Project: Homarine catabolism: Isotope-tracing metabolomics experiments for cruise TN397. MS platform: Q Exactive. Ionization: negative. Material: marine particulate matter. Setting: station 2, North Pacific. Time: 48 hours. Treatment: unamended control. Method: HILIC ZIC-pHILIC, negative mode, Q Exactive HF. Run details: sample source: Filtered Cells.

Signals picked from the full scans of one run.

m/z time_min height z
176.057 17.78 8.0e4 -
91.039 17.78 6.7e4 -
68.024 17.78 6.6e4 -
187.073 17.78 6.0e4 -
114.055 17.78 5.5e4 -
178.073 17.78 5.2e4 -
95.024 17.80 6.2e5 -
108.019 17.80 4.4e5 -
148.961 17.80 3.1e5 -
114.019 17.80 2.0e5 -
138.030 17.80 1.5e5 -
85.003 17.80 7.3e4 -
141.066 17.80 6.9e4 -
124.058 17.80 6.3e4 -
207.088 17.80 6.2e4 -
147.030 17.81 1.2e5 -
115.029 17.81 1.1e5 -
199.073 17.81 6.3e4 -
158.054 17.81 5.3e4 -
156.041 17.81 5.1e4 -
149.035 17.83 6.4e4 -
126.019 17.83 5.0e4 -
243.100 17.86 5.4e4 -
107.024 17.89 4.4e5 -
213.089 17.89 6.9e4 -
230.105 17.89 6.3e4 -
61.001 17.90 2.0e5 -
203.057 17.90 5.4e4 -
149.962 17.92 5.5e4 -
205.159 17.93 5.7e4 -
82.048 17.93 5.1e4 -
115.005 17.95 7.2e4 -
164.065 17.95 5.4e4 -
96.032 18.00 6.4e4 -
168.077 18.00 5.7e4 -
182.056 18.00 5.4e4 -
153.030 18.00 5.2e4 -
100.039 18.01 1.5e5 -
123.030 18.01 6.1e4 -
69.016 18.01 6.0e4 -
115.006 18.04 6.9e4 -
123.038 18.04 5.7e4 -
185.046 18.06 5.5e4 -
125.035 18.17 2.9e5 -
137.035 18.17 2.6e5 -
96.056 18.17 2.1e5 -
164.046 18.17 1.8e5 -
211.073 18.17 7.7e4 -
241.084 18.17 6.3e4 -
167.057 18.17 6.2e4 -
232.084 18.17 5.7e4 -
90.009 18.18 6.1e5 -
93.008 18.18 5.9e5 -
107.024 18.18 5.5e5 -
118.040 18.18 5.1e5 1
107.043 18.18 5.0e5 -
157.051 18.18 4.6e5 -
175.062 18.18 3.9e5 -
116.024 18.18 3.2e5 -
161.046 18.18 2.3e5 -
188.057 18.18 1.1e5 -
200.094 18.18 9.9e4 -
183.067 18.18 8.9e4 -
151.070 18.18 6.1e4 -
112.050 18.18 5.7e4 -
188.094 18.18 5.3e4 -
127.014 18.18 5.2e4 -
144.056 18.20 2.1e5 -
135.055 18.20 1.7e5 -
164.057 18.20 5.1e4 -
190.062 18.20 5.1e4 -
61.028 18.21 5.6e4 -
172.051 18.21 5.3e4 -
61.004 18.26 6.8e4 -
61.036 18.27 8.4e4 -
86.024 18.29 5.5e5 -
132.039 18.31 6.6e4 -
61.017 18.34 4.7e5 -
61.115 18.35 2.7e5 -
135.055 18.35 1.7e5 -
206.068 18.35 5.0e4 -
80.024 18.37 9.3e4 -
125.071 18.37 6.6e4 -
213.089 18.37 5.5e4 -
132.983 18.40 6.4e5 -
61.027 18.40 1.1e5 -
93.000 18.40 5.3e4 -
138.066 18.44 2.4e5 -
91.039 18.46 5.8e4 -
211.073 18.47 6.0e4 -
165.041 18.49 5.7e4 -
69.016 18.49 5.6e4 -
146.046 18.49 5.2e4 -
61.037 18.51 7.2e4 -
194.905 18.51 5.6e4 -
205.073 18.52 7.8e4 -
119.035 18.52 7.2e4 -
123.067 18.54 5.4e4 -
136.939 18.55 9.4e4 -
171.138 18.57 5.3e4 -
214.080 18.61 7.4e4 -
230.105 18.61 5.6e4 -
76.987 18.64 5.6e5 -
138.066 18.64 2.8e5 -
172.051 18.64 5.5e4 -
122.024 18.66 5.4e4 -
217.073 18.66 5.2e4 -
61.027 18.68 1.1e5 -
61.036 18.69 1.2e5 -
228.070 18.69 7.5e4 -
115.003 18.71 5.7e4 -
116.024 18.72 2.4e5 -
213.089 18.72 6.5e4 -
108.019 18.74 4.7e5 -
65.997 18.74 4.3e5 -
69.008 18.74 3.4e5 -
137.046 18.74 1.3e5 -
66.017 18.74 7.7e4 -
141.030 18.74 6.2e4 -
89.980 18.74 5.9e4 -
99.055 18.74 5.5e4 -
86.024 18.75 5.3e5 -
82.960 18.75 8.3e4 -
69.016 18.75 5.3e4 -
73.016 18.77 2.6e5 -
76.003 18.77 2.4e5 -
61.027 18.77 9.0e4 -
214.081 18.77 8.7e4 -
83.993 18.77 8.0e4 -
114.055 18.77 5.8e4 -
168.041 18.77 5.5e4 -
138.931 18.78 1.8e5 -
104.024 18.78 1.6e5 -
260.861 18.78 7.2e4 -
123.030 18.78 5.3e4 -
158.925 18.80 4.6e5 -
98.966 18.86 5.7e5 -
92.049 18.86 1.6e5 -
78.958 18.86 1.2e5 -
149.035 18.86 7.0e4 -
112.050 18.86 6.3e4 -
118.004 18.86 5.4e4 -
172.051 18.86 5.4e4 -
243.100 18.91 5.6e4 -
185.046 18.91 5.5e4 -
89.013 18.92 2.5e5 -
141.066 18.92 5.1e4 -
145.097 18.95 1.2e5 -
205.159 18.95 6.2e4 -
115.006 18.98 5.7e4 -
149.962 18.98 5.0e4 -
84.027 19.01 1.5e5 -
204.089 19.01 8.2e4 -
165.041 19.01 6.2e4 -
135.038 19.01 5.2e4 -
158.054 19.01 5.2e4 -
91.039 19.04 6.3e4 -
199.062 19.04 6.2e4 -
131.043 19.04 6.0e4 -
226.073 19.04 5.4e4 -
227.057 19.04 5.0e4 -
117.020 19.06 1.1e5 -
118.004 19.06 5.0e4 -
136.939 19.08 1.7e5 -
125.071 19.08 6.5e4 -
213.073 19.14 9.3e4 -
200.057 19.15 7.3e4 -
148.062 19.15 7.2e4 -
123.038 19.15 7.0e4 -
164.065 19.15 6.3e4 -
143.070 19.17 5.1e4 -
158.072 19.23 5.9e4 -
61.002 19.25 1.2e5 -
139.061 19.25 5.9e4 -
114.019 19.26 2.2e5 -
137.054 19.26 8.1e4 -
66.017 19.26 7.6e4 -
147.056 19.26 6.3e4 -
116.034 19.28 7.5e4 -
208.949 19.28 6.0e4 -
61.001 19.29 5.4e5 -
125.035 19.29 3.4e5 -
177.077 19.29 2.5e5 -
152.046 19.29 2.3e5 -
216.089 19.29 1.9e5 -
138.030 19.29 1.8e5 -
202.073 19.29 1.6e5 -
117.020 19.29 1.4e5 -
184.062 19.29 1.4e5 -
201.078 19.29 1.4e5 -
151.050 19.29 1.1e5 -
191.093 19.29 9.0e4 -
71.013 19.29 8.9e4 -
93.045 19.29 8.5e4 -
196.062 19.29 7.9e4 -
203.057 19.29 7.1e4 -
118.004 19.29 7.0e4 -
172.051 19.29 6.0e4 -
103.029 19.29 5.7e4 -
112.003 19.29 5.1e4 -
153.030 19.29 5.1e4 -
66.008 19.31 6.6e5 -
81.045 19.31 6.6e5 -
121.051 19.31 6.4e5 -
107.024 19.31 5.7e5 1
110.035 19.31 5.2e5 1
150.066 19.31 5.1e5 -
124.051 19.31 4.9e5 -
108.019 19.31 4.1e5 -
111.019 19.31 3.3e5 -
67.029 19.31 2.9e5 -
189.078 19.31 2.5e5 -
84.019 19.31 2.4e5 -
172.062 19.31 2.0e5 -
140.046 19.31 1.8e5 -
134.071 19.31 1.7e5 -
139.050 19.31 1.6e5 -
135.055 19.31 1.6e5 -
104.024 19.31 1.4e5 -
72.992 19.31 1.2e5 -
191.057 19.31 1.0e5 -
169.051 19.31 7.0e4 -
165.041 19.31 6.6e4 -
96.019 19.31 6.0e4 -
86.024 19.32 5.8e5 -
61.027 19.32 9.5e4 -
153.066 19.32 5.3e4 -
76.990 19.34 4.5e5 -
61.017 19.34 4.0e5 -
93.000 19.34 6.1e4 -
107.037 19.37 9.0e4 -
146.046 19.37 6.0e4 -
123.030 19.39 7.7e4 -
61.002 19.40 3.0e5 -
146.071 19.43 1.9e5 -
115.006 19.43 7.5e4 -
242.104 19.43 5.8e4 -
170.046 19.43 5.0e4 -
132.983 19.45 6.2e5 -
135.944 19.45 2.5e5 -
161.082 19.45 1.1e5 -
93.028 19.45 7.2e4 -
61.004 19.45 7.1e4 -
118.941 19.45 5.5e4 -
156.942 19.45 5.2e4 -
136.014 19.47 5.2e4 -
88.039 19.47 5.2e4 -
61.017 19.51 5.2e5 -
133.984 19.51 1.8e5 -
155.045 19.53 5.4e4 -
99.008 19.53 5.2e4 -
112.050 19.53 5.0e4 -
94.040 19.56 1.3e5 -
89.980 19.56 5.1e4 -
108.032 19.56 5.0e4 -
243.100 19.57 5.1e4 -
125.035 19.59 2.6e5 -
148.062 19.59 7.7e4 -
200.057 19.59 7.3e4 -
213.089 19.59 6.5e4 -
122.071 19.59 5.8e4 -
214.081 19.60 9.5e4 -
213.073 19.60 8.5e4 -
185.046 19.60 5.6e4 -
61.998 19.62 1.1e5 -
102.055 19.70 5.7e4 -
90.009 19.73 5.3e5 -
93.008 19.73 4.9e5 -
198.078 19.73 1.5e5 -
173.082 19.73 1.4e5 -
61.027 19.73 8.0e4 -
199.062 19.73 6.9e4 -
98.035 19.74 1.6e5 -
123.019 19.74 1.4e5 -
183.067 19.74 8.9e4 -
159.030 19.74 8.9e4 -
143.035 19.74 8.3e4 -
84.044 19.74 7.0e4 -
176.082 19.74 6.2e4 -
61.005 19.74 6.0e4 -
165.041 19.74 5.7e4 -
135.038 19.74 5.3e4 -
117.020 19.77 1.6e5 -
96.019 19.77 5.9e4 -
107.037 19.79 9.2e4 -
174.107 19.79 6.4e4 -
119.024 19.81 2.8e5 -
137.035 19.81 2.4e5 -
120.019 19.81 1.6e5 -
139.050 19.81 1.5e5 -
127.014 19.81 5.6e4 -
211.073 19.81 5.3e4 -
207.088 19.81 5.3e4 -
119.035 19.82 8.1e4 -
141.030 19.82 5.7e4 -
80.024 19.85 5.5e4 -
135.944 19.88 3.1e5 -
131.082 19.90 1.9e5 -
61.027 19.91 1.1e5 -
115.006 19.91 5.6e4 -
114.055 19.91 5.2e4 -
177.041 19.94 7.0e4 -
164.939 19.94 5.5e4 -
210.078 19.96 5.1e4 -
149.035 20.04 5.6e4 -
136.939 20.05 1.6e5 -
61.027 20.05 9.4e4 -
185.046 20.05 6.5e4 -
61.037 20.05 6.3e4 -
218.068 20.05 5.0e4 -
61.017 20.13 6.3e5 -
116.024 20.16 2.2e5 -
228.070 20.16 6.3e4 -
96.044 20.16 6.0e4 -
182.056 20.16 5.0e4 -
146.035 20.17 1.6e5 -
137.940 20.17 1.4e5 -
61.036 20.17 1.3e5 -
172.051 20.17 6.7e4 -
135.019 20.17 6.7e4 -
177.041 20.17 5.5e4 -
147.055 20.17 5.5e4 -
211.073 20.17 5.4e4 -
81.045 20.21 6.5e5 -
108.019 20.21 4.3e5 -
157.051 20.21 3.7e5 -
149.046 20.21 3.0e5 -
125.035 20.21 2.8e5 -
84.019 20.21 1.9e5 -
152.046 20.21 1.8e5 -
98.035 20.21 1.4e5 -
85.003 20.21 8.6e4 -
164.082 20.21 8.5e4 -
149.054 20.21 6.6e4 -
203.057 20.21 6.4e4 -
222.930 20.21 5.9e4 -
118.004 20.21 5.1e4 -
165.041 20.21 5.1e4 -
76.003 20.22 1.9e5 -
94.003 20.22 1.5e5 -
85.040 20.22 8.7e4 -
119.035 20.22 6.3e4 -
84.044 20.22 6.0e4 -
89.980 20.22 5.1e4 -
88.039 20.22 5.0e4 -
93.028 20.24 6.4e4 -
123.055 20.27 4.3e5 -
110.043 20.27 1.5e5 -
155.035 20.27 7.2e4 -
167.057 20.27 6.2e4 -
141.066 20.27 6.1e4 -
215.009 20.27 5.0e4 -
213.073 20.28 7.6e4 -
156.041 20.28 5.1e4 -
171.138 20.33 7.3e4 -
263.912 20.33 6.2e4 -
136.939 20.36 1.4e5 -
196.062 20.36 8.2e4 -
149.035 20.36 7.5e4 -
226.073 20.36 5.7e4 -
99.008 20.36 5.2e4 -
61.027 20.38 8.1e4 -
141.066 20.38 5.2e4 -
185.083 20.41 1.1e5 -
214.081 20.41 8.6e4 -
180.077 20.41 7.3e4 -
210.078 20.41 7.2e4 -
168.041 20.41 6.0e4 -
255.100 20.41 5.9e4 -
192.077 20.41 5.8e4 -
123.038 20.41 5.7e4 -
164.065 20.41 5.2e4 -
87.008 20.42 2.1e5 -
211.912 20.42 5.1e4 -
98.966 20.44 5.6e5 -
160.051 20.44 2.4e5 -
172.062 20.44 2.0e5 -
134.071 20.44 1.4e5 -
201.078 20.44 1.2e5 -
178.061 20.44 1.1e5 -
156.056 20.44 8.0e4 -
176.057 20.44 7.9e4 -
108.044 20.44 6.9e4 -
169.051 20.44 6.7e4 -
203.057 20.44 6.3e4 -
176.046 20.44 6.2e4 -
93.020 20.44 5.8e4 -
172.051 20.44 5.6e4 -
68.024 20.44 5.4e4 -
92.013 20.44 5.4e4 -
211.073 20.44 5.3e4 -
89.980 20.44 5.1e4 -
95.024 20.45 6.0e5 -
121.051 20.45 5.2e5 -
107.024 20.45 4.1e5 -
161.046 20.45 2.2e5 -
117.020 20.45 1.3e5 -
179.057 20.45 1.2e5 -
104.024 20.45 1.2e5 -
200.057 20.45 7.0e4 -
